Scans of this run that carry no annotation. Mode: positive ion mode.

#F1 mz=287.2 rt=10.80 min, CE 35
275.9: 20%
269.0: 6%
225.0: 4%
222.9: 100%
218.2: 15%
215.2: 9%
212.8: 13%
184.8: 12%

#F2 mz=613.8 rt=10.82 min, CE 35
315.2: 100%

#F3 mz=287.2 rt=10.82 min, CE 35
269.3: 26%
257.3: 50%
245.9: 21%
225.9: 31%
216.1: 78%
199.3: 34%
174.9: 77%
161.2: 100%
156.6: 37%
119.1: 58%

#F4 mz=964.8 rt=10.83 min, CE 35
937.5: 53%
918.0: 100%
497.4: 77%
395.5: 39%

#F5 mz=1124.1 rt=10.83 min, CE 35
907.0: 100%
454.8: 62%
344.5: 91%

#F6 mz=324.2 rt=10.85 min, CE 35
268.1: 100%
212.1: 2%

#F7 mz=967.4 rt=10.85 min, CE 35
967.3: 76%
712.0: 100%

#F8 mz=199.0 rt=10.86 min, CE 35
157.8: 100%
113.0: 44%
94.9: 53%
83.0: 49%

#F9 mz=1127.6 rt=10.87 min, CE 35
728.8: 50%
599.3: 95%
435.9: 100%

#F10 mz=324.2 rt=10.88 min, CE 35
268.1: 100%

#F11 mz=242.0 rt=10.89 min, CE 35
224.3: 4%
210.4: 9%
201.0: 100%
172.9: 6%
106.0: 4%

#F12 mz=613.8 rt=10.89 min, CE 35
595.9: 39%
555.1: 45%
397.3: 100%

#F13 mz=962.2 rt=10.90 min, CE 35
862.9: 100%

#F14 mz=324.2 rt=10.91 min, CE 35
268.1: 100%

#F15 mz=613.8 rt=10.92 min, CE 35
605.8: 47%
594.8: 27%
560.4: 34%
367.8: 100%

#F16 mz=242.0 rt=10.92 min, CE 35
223.8: 12%
200.9: 100%
190.0: 4%
186.3: 5%

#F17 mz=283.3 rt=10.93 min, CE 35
278.4: 16%
265.7: 7%
265.1: 100%
259.9: 5%
255.7: 9%
247.3: 40%
242.1: 12%
240.9: 7%
239.1: 5%
227.0: 18%
221.3: 11%
193.0: 6%
185.1: 3%
183.1: 8%
177.1: 11%
164.9: 8%
154.8: 4%
150.7: 8%
149.3: 7%
129.0: 12%
121.2: 2%
95.0: 4%

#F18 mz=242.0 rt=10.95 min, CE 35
225.3: 4%
224.2: 8%
221.5: 12%
218.9: 4%
201.0: 100%
196.2: 7%
111.2: 4%
83.2: 3%

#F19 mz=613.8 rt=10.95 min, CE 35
586.7: 100%

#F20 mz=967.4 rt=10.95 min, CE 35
967.6: 100%

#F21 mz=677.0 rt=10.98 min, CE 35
630.8: 24%
590.8: 100%
521.9: 16%
502.5: 30%
346.5: 18%

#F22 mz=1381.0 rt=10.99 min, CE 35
1345.5: 100%

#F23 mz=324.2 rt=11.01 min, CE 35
307.1: 2%
269.1: 100%
268.1: 17%
213.1: 5%

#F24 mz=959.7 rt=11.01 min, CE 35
862.7: 100%

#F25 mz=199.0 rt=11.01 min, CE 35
181.1: 96%
171.2: 24%
157.9: 100%
135.2: 11%
123.1: 18%
114.9: 29%
111.0: 57%
110.1: 51%
97.2: 31%
93.0: 35%
85.6: 19%
83.9: 16%
83.2: 43%
73.0: 25%
69.0: 46%

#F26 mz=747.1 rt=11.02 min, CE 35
722.5: 100%
452.4: 43%
432.6: 37%

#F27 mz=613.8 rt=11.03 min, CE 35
450.8: 100%

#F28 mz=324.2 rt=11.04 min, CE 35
297.0: 4%
269.2: 100%
268.2: 25%
176.4: 8%

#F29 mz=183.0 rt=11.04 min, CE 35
159.8: 3%
141.9: 100%

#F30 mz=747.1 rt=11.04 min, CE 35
309.0: 100%

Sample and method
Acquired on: LTQ-FT (Thermo Fisher Scientific)
Sample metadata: blank injection
Project: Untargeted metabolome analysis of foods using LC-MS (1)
